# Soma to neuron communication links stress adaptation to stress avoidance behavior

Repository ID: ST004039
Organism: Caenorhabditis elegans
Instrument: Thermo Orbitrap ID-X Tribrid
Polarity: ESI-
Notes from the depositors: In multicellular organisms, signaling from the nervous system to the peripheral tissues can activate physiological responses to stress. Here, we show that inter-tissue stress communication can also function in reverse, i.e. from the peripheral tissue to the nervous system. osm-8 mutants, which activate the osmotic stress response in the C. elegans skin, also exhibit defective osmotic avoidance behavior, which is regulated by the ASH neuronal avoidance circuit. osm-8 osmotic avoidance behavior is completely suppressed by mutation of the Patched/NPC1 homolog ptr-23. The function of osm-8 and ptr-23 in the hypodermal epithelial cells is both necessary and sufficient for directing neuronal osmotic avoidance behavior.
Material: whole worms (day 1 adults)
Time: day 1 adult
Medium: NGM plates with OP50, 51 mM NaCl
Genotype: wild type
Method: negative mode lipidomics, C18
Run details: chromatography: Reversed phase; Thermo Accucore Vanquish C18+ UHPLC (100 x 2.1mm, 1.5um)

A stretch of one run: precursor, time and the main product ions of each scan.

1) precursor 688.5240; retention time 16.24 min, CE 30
Ion m/z: 106.0952; 246.7521; 343.2349; 376.2945; 398.8609; 628.5813
INTENSITY: 83; 95; 88; 85; 88; 100

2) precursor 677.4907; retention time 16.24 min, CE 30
Ion m/z: 76.9048; 100.9335; 198.9017; 263.7303; 655.9837
INTENSITY: 78; 100; 82; 84; 100

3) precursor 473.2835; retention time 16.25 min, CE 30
Ion m/z: 59.0138; 143.0723; 219.8476; 284.3465; 473.2826
INTENSITY: 30; 9; 6; 6; 100

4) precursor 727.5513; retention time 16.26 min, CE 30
Ion m/z: 94.0164; 101.0981; 267.2332; 269.2497; 279.2346; 280.2343; 281.2493; 667.6077
INTENSITY: 19; 18; 31; 51; 100; 23; 71; 57

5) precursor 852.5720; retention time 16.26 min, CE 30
Ion m/z: 140.0121; 196.0389; 279.2330; 280.2362; 295.2654; 311.2954; 508.3431; 770.5700; 771.5668; 816.6398
INTENSITY: 2; 3; 100; 5; 6; 33; 5; 22; 3; 3

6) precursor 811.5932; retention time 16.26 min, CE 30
Ion m/z: 87.9746; 89.0249; 140.0116; 229.7378; 295.2651; 729.5927; 729.7600; 730.5978
INTENSITY: 3; 3; 23; 3; 4; 100; 6; 14

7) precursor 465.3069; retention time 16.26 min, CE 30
Ion m/z: 59.0138; 81.8949; 149.0309; 405.2856
INTENSITY: 100; 11; 12; 23

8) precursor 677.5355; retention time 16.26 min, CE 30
Ion m/z: 241.9847; 306.4934; 312.2542; 629.8995
INTENSITY: 100; 97; 87; 94

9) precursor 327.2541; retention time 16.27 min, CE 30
Ion m/z: 59.0140; 184.4691; 327.2566
INTENSITY: 44; 18; 100

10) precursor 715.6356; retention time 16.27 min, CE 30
Ion m/z: 158.9765; 253.2169; 255.2332; 267.1959; 267.2025; 267.2329; 268.2365; 281.2491; 446.3004; 447.3120; 452.3165; 464.3147; 465.3204; 466.3298
INTENSITY: 2; 15; 11; 3; 2; 100; 33; 31; 2; 2; 2; 4; 4; 5

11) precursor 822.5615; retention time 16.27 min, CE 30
Ion m/z: 168.0430; 239.9336; 279.1937; 279.2329; 280.2376; 281.2489; 293.2496; 375.7765; 478.3326; 560.3633; 740.5612
INTENSITY: 4; 3; 5; 100; 5; 3; 10; 3; 8; 3; 26

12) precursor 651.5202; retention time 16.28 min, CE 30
Ion m/z: 177.1988; 200.6210; 268.1133
INTENSITY: 88; 100; 100

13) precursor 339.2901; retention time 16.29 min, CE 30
Ion m/z: 152.6200; 339.2894
INTENSITY: 9; 100

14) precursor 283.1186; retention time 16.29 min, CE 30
Ion m/z: 83.0499; 283.1171
INTENSITY: 100; 98

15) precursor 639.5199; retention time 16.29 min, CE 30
Ion m/z: 75.5592; 76.6545; 83.6778; 84.1804; 129.7554; 255.2330; 552.4238
INTENSITY: 8; 12; 11; 9; 9; 100; 9

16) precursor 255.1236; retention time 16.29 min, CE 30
Ion m/z: 87.0088; 255.1245
INTENSITY: 62; 100

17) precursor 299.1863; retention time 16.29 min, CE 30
Ion m/z: 57.0347; 59.0138; 61.0706; 87.0090; 119.8889; 217.0040; 256.2003
INTENSITY: 43; 92; 36; 100; 35; 79; 42

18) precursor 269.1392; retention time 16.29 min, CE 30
Ion m/z: 269.1033; 269.1409; 269.1774; 269.2125; 269.2492
INTENSITY: 9; 14; 17; 66; 100

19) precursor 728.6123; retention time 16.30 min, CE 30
Ion m/z: 78.9590; 80.0575; 81.0664; 140.0117; 267.2328; 269.2488; 272.9454; 279.2329; 281.2482; 282.2523; 295.2644; 407.2731; 464.3176; 466.3294
INTENSITY: 23; 2; 18; 100; 6; 36; 3; 33; 39; 5; 17; 3; 5; 7

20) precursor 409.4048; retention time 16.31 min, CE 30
Ion m/z: 409.4051
INTENSITY: 100

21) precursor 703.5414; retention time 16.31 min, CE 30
Ion m/z: 195.8825; 241.2172; 242.2214; 243.2242; 255.2022; 255.2335; 256.2375; 257.2401; 269.2484; 270.2538; 271.2549
INTENSITY: 8; 85; 38; 17; 8; 32; 35; 12; 100; 38; 17

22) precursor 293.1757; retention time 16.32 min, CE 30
Ion m/z: 193.1609; 249.1853; 291.0475; 293.1779
INTENSITY: 100; 44; 25; 67

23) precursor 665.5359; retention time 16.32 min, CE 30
Ion m/z: 100.9336; 236.2660; 310.5480; 621.6377
INTENSITY: 73; 100; 92; 87

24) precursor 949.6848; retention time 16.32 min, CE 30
Ion m/z: 101.0276; 138.8316; 142.8670; 154.0275; 751.4708; 949.6856
INTENSITY: 3; 3; 3; 3; 3; 100

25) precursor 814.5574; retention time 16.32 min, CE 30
Ion m/z: 86.9640; 130.0787; 163.8847; 262.7508; 269.2490; 283.2646; 286.7655; 295.2654; 296.2690; 309.2809; 311.2946; 732.5593
INTENSITY: 21; 19; 20; 20; 100; 89; 21; 49; 44; 28; 25; 50

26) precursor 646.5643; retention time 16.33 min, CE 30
Ion m/z: 71.6208; 108.6540; 170.2889; 199.5894; 219.0945; 304.4211; 530.9495; 575.9133
INTENSITY: 69; 77; 75; 87; 68; 83; 80; 100

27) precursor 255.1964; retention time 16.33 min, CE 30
Ion m/z: 211.1351; 255.1975
INTENSITY: 7; 100

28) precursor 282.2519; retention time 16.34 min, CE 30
Ion m/z: 57.0344; 61.4373; 83.1626; 85.6913; 94.1381; 156.6547; 282.2521
INTENSITY: 7; 7; 8; 8; 8; 7; 100

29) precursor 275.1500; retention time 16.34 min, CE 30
Ion m/z: 50.9767; 57.0348; 59.0139; 92.9433; 143.0712; 275.1536
INTENSITY: 32; 34; 71; 29; 41; 100

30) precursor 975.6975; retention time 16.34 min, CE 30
Ion m/z: 111.8622; 141.0170; 168.0434; 320.1503; 748.5821; 819.6675; 820.6592
INTENSITY: 10; 100; 25; 9; 18; 52; 14

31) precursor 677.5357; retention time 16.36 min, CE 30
Ion m/z: 90.0561; 123.0665; 241.7904
INTENSITY: 84; 90; 100

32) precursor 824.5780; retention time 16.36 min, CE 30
Ion m/z: 240.1126; 281.2094; 281.2489; 282.2521; 282.2905; 391.9730; 460.3217; 461.3279; 478.3333; 479.3372; 743.4232; 743.5814; 744.5817
INTENSITY: 2; 4; 100; 66; 4; 2; 4; 5; 8; 7; 4; 51; 5

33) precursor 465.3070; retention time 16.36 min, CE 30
Ion m/z: 59.0138; 61.9885; 354.8030; 405.2872
INTENSITY: 100; 16; 16; 29

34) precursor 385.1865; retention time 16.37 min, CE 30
Ion m/z: 59.0140; 99.0456; 102.1328; 154.1085; 190.0503; 311.2669; 369.2830
INTENSITY: 100; 34; 40; 33; 37; 36; 47

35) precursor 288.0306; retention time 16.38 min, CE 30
Ion m/z: 59.0138; 185.9630; 203.9728; 227.9734; 228.0012; 228.9807
INTENSITY: 100; 5; 10; 14; 2; 5

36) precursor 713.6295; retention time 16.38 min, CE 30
Ion m/z: 88.6971; 267.2330
INTENSITY: 12; 100

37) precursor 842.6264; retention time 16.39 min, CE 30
Ion m/z: 107.9068; 140.0117; 186.8811; 213.1553; 281.2489; 282.2528; 446.3053; 464.3179; 578.3943; 586.7229; 728.5615; 782.4595; 798.6144; 842.6378
INTENSITY: 2; 3; 2; 2; 100; 5; 3; 5; 2; 2; 10; 2; 3; 16

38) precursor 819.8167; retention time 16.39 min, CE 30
Ion m/z: 91.0742; 168.0430; 279.2336; 299.9169; 409.4030; 733.9043
INTENSITY: 4; 100; 5; 2; 19; 2

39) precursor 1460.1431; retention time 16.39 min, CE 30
Ion m/z: 267.2330; 268.2362; 281.2485; 282.2513; 293.2502; 448.3244; 460.3250; 466.3310; 467.3311; 478.3317; 716.5605; 717.5627; 742.5724; 743.5775
INTENSITY: 96; 27; 100; 33; 4; 4; 4; 9; 4; 10; 32; 28; 32; 31

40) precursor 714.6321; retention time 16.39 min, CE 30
Ion m/z: 87.0604; 104.9805; 110.9296; 129.0143; 143.1338; 267.2330; 281.2506; 464.3146
INTENSITY: 6; 7; 6; 7; 6; 100; 16; 9

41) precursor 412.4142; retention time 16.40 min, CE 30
Ion m/z: 59.0138; 69.9362; 349.2265; 412.4152
INTENSITY: 26; 14; 15; 100

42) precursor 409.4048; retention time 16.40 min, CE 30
Ion m/z: 409.4051
INTENSITY: 100

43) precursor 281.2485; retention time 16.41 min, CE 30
Ion m/z: 67.5285; 281.2487
INTENSITY: 1; 100

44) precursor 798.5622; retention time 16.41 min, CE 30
Ion m/z: 95.8767; 125.0034; 267.1950; 267.2034; 267.2329; 268.2372; 281.2486; 393.8929; 448.3203; 466.3323; 707.1938; 716.5613; 717.5667
INTENSITY: 1; 1; 2; 1; 100; 4; 12; 1; 4; 8; 1; 34; 4

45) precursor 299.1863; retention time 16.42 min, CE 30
Ion m/z: 59.0139; 113.0612; 113.9639; 299.1895
INTENSITY: 53; 23; 23; 100

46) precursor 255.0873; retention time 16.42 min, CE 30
Ion m/z: 59.0136; 125.9925
INTENSITY: 100; 76

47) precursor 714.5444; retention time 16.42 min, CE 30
Ion m/z: 267.2335; 281.2487; 422.4579; 464.3223; 714.5462
INTENSITY: 100; 10; 6; 8; 7

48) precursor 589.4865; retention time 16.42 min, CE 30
Ion m/z: 71.0293; 366.9819; 399.1690; 409.4050
INTENSITY: 28; 32; 28; 100

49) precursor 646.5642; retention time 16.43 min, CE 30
Ion m/z: 72.2329; 224.6202; 235.0956; 626.8359
INTENSITY: 97; 80; 88; 100

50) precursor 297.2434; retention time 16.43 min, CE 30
Ion m/z: 200.8973; 297.2437
INTENSITY: 3; 100

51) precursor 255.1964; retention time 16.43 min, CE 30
Ion m/z: 145.8584; 255.1973
INTENSITY: 6; 100

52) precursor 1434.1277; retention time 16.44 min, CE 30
Ion m/z: 207.1124; 267.1956; 267.2330; 268.2373; 323.2666; 339.1075; 376.7878; 448.3188; 466.3314; 499.5493; 547.7321; 657.9434; 716.5607; 717.5583
INTENSITY: 2; 3; 100; 7; 2; 2; 2; 3; 7; 3; 2; 2; 41; 8

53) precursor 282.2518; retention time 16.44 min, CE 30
Ion m/z: 55.0486; 57.0347; 282.2518
INTENSITY: 7; 10; 100

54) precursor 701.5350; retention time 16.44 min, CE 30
Ion m/z: 118.6348; 241.2196; 640.5859; 641.5915
INTENSITY: 10; 13; 16; 100

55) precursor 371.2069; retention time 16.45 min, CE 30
Ion m/z: 59.0140; 87.0091; 132.9184; 161.0282; 371.2098
INTENSITY: 100; 29; 23; 21; 44

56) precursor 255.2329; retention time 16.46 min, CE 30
Ion m/z: 87.0086; 255.2325
INTENSITY: 1; 100

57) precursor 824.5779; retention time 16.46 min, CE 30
Ion m/z: 279.2334; 281.2485; 282.2524; 293.2483; 305.2496; 460.3186; 478.3295; 742.5749; 743.5781
INTENSITY: 21; 100; 4; 18; 3; 5; 9; 42; 9

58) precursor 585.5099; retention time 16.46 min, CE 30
Ion m/z: 140.9217; 217.8558; 316.6145
INTENSITY: 92; 100; 92

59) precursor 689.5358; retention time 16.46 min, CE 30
Ion m/z: 78.8839; 142.0707; 325.7639; 412.1758; 552.5538; 641.5388
INTENSITY: 88; 82; 79; 80; 84; 100

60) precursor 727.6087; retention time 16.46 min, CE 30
Ion m/z: 121.0298; 267.2325; 279.2345; 280.2389; 281.2488; 295.2641; 409.9071
INTENSITY: 24; 57; 46; 12; 100; 26; 11

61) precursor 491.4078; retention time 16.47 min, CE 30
Ion m/z: 57.0347; 59.0138; 61.9883; 158.8620; 211.9992; 402.0276; 409.4053
INTENSITY: 47; 99; 100; 49; 45; 48; 99

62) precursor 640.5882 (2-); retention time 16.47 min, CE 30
Ion m/z: 154.9929; 162.3234; 286.6285; 291.3517; 312.4770; 355.3245; 398.3639; 410.3632; 442.1211; 543.0586; 580.5549; 640.5875
INTENSITY: 5; 6; 5; 6; 5; 16; 9; 9; 5; 10; 47; 100

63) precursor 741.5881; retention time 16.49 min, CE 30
Ion m/z: 140.0117; 279.2330; 280.2364; 281.2487; 293.2484; 294.2525; 460.3171; 462.3358; 466.3304; 478.3279; 480.3460
INTENSITY: 1; 100; 1; 75; 14; 2; 3; 5; 2; 7; 10

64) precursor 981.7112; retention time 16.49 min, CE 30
Ion m/z: 109.0804; 154.0270; 171.9590; 301.3578; 504.1117; 981.7114
INTENSITY: 5; 2; 2; 2; 2; 100

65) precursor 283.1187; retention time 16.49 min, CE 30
Ion m/z: 201.0243
INTENSITY: 100

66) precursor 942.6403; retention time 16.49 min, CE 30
Ion m/z: 110.1069; 141.0171; 238.0558; 585.4130
INTENSITY: 22; 100; 23; 28

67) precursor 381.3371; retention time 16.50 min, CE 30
Ion m/z: 54.0845; 73.9500; 314.1097; 381.3344
INTENSITY: 19; 21; 22; 100

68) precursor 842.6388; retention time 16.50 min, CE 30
Ion m/z: 108.5614; 177.5033; 201.6665; 281.2487; 636.6855; 804.1667
INTENSITY: 17; 15; 16; 100; 16; 17

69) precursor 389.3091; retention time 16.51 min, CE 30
Ion m/z: 59.0138; 87.0091; 233.7781; 362.8677
INTENSITY: 100; 3; 3; 3

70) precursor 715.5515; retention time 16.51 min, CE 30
Ion m/z: 90.0356; 176.0980; 267.1956; 267.2039; 267.2330; 268.2364; 281.2493; 448.3201; 466.3340; 512.1310; 534.1389
INTENSITY: 1; 1; 2; 1; 100; 2; 3; 4; 7; 2; 2

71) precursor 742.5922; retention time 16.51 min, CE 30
Ion m/z: 279.2330; 280.2364; 281.2486; 282.2521; 293.2490; 460.3202; 462.3352; 478.3306; 480.3458
INTENSITY: 100; 7; 43; 3; 4; 2; 5; 4; 9

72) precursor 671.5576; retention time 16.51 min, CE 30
Ion m/z: 253.2163; 254.2220; 325.3109; 326.3153; 368.3518; 369.3567; 380.3528; 381.3576; 575.5599; 593.5671; 609.5691; 610.5707; 611.5790; 612.5803
INTENSITY: 7; 5; 6; 5; 13; 15; 8; 11; 4; 5; 4; 16; 100; 5

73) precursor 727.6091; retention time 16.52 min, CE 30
Ion m/z: 78.9588; 140.0118; 196.0379; 281.2487; 282.2521; 283.2548; 295.2646; 296.2668; 446.3037; 447.3073; 464.3148; 465.3181
INTENSITY: 1; 3; 2; 100; 72; 2; 1; 1; 3; 4; 7; 8

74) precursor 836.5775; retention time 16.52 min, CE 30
Ion m/z: 168.0438; 281.2485; 281.2856; 368.0032; 421.1930; 472.3145; 490.3301; 516.7871; 754.5816; 755.5738; 759.6348; 760.6371; 761.6430; 762.6510
INTENSITY: 9; 100; 7; 5; 5; 5; 16; 5; 24; 6; 7; 11; 28; 46

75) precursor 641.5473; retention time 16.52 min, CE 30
Ion m/z: 94.9901; 94.9972; 543.0663; 563.9982; 581.5625
INTENSITY: 44; 94; 51; 52; 100

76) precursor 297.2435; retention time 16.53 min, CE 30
Ion m/z: 92.9444; 297.2430
INTENSITY: 5; 100

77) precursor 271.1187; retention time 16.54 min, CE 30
Ion m/z: 87.0091; 271.1200
INTENSITY: 36; 100

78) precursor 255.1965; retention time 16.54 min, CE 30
Ion m/z: 87.0083; 255.1987
INTENSITY: 9; 100

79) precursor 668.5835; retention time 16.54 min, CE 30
Ion m/z: 253.2170; 325.3107; 366.3383; 367.3423; 368.3522; 380.3535; 562.5482; 574.5565; 578.5494; 592.5632; 608.5640; 609.5661; 610.5720; 611.5782
INTENSITY: 7; 5; 3; 3; 12; 8; 3; 3; 2; 3; 3; 9; 100; 8

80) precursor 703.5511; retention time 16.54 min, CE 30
Ion m/z: 113.8830; 241.2173; 255.2331; 255.2649; 256.2370; 269.2495; 428.1234; 466.3396; 703.5523
INTENSITY: 5; 46; 100; 8; 30; 42; 4; 4; 8

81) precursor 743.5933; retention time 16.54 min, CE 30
Ion m/z: 279.2034; 279.2331; 280.2365; 281.2486; 282.2520; 293.2492; 294.2550; 461.3200; 462.3379; 463.3402; 478.3331; 479.3350; 480.3474; 481.3504
INTENSITY: 2; 100; 74; 43; 29; 3; 2; 2; 3; 3; 2; 3; 8; 9

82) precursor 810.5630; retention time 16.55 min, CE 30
Ion m/z: 137.0934; 140.0123; 201.0778; 281.1905; 281.2085; 281.2487; 282.2523; 446.3067; 447.3059; 464.3137; 465.3219; 728.5642; 729.5643; 730.5645
INTENSITY: 2; 3; 2; 2; 3; 100; 66; 3; 3; 7; 9; 4; 37; 3

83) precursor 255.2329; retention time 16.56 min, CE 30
Ion m/z: 255.1234; 255.1611; 255.1979; 255.2327; 255.2590; 255.2866; 255.3034
INTENSITY: 1; 1; 8; 100; 2; 1; 1

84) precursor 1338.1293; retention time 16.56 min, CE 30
Ion m/z: 281.2487; 282.2520; 446.3041; 464.3144; 728.5598; 729.5622
INTENSITY: 100; 6; 3; 9; 35; 5

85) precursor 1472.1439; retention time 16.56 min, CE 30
Ion m/z: 279.2326; 281.2092; 281.2485; 282.2527; 300.2629; 378.3478; 464.3206; 480.3486; 702.2175; 728.5594; 729.5599; 742.5780; 746.1998; 861.4471
INTENSITY: 37; 6; 100; 8; 3; 3; 8; 5; 3; 29; 5; 20; 3; 3

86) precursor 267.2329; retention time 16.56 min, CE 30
Ion m/z: 84.3630; 267.2325
INTENSITY: 7; 100

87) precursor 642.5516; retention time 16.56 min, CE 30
Ion m/z: 67.9755; 76.0480; 76.5384; 86.5355; 88.6991; 121.5395; 126.9522; 133.2389; 203.5091
INTENSITY: 95; 78; 97; 79; 89; 91; 94; 100; 87

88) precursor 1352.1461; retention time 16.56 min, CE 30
Ion m/z: 228.8658; 279.2327; 280.2365; 281.2496; 282.2534; 424.0605; 742.5776; 743.5816; 855.2640
INTENSITY: 14; 89; 27; 100; 24; 15; 44; 44; 16

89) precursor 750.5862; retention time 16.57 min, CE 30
Ion m/z: 113.0381; 139.0072; 141.0167; 184.8532
INTENSITY: 9; 15; 100; 10

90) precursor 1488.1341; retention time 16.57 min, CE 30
Ion m/z: 281.2090; 281.2487; 282.2539; 283.2646; 295.2661; 297.2804; 446.3059; 464.3165; 560.3652; 728.5562; 729.5680; 744.2447; 758.5647; 1394.0211
INTENSITY: 4; 100; 7; 3; 8; 13; 3; 3; 2; 17; 3; 2; 18; 2

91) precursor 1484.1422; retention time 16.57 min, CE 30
Ion m/z: 272.8172; 281.2486; 281.2855; 282.2523; 284.7592; 391.0626; 437.6704; 464.3149; 484.9545; 728.5613; 754.5775
INTENSITY: 4; 100; 7; 11; 5; 4; 4; 5; 4; 13; 14
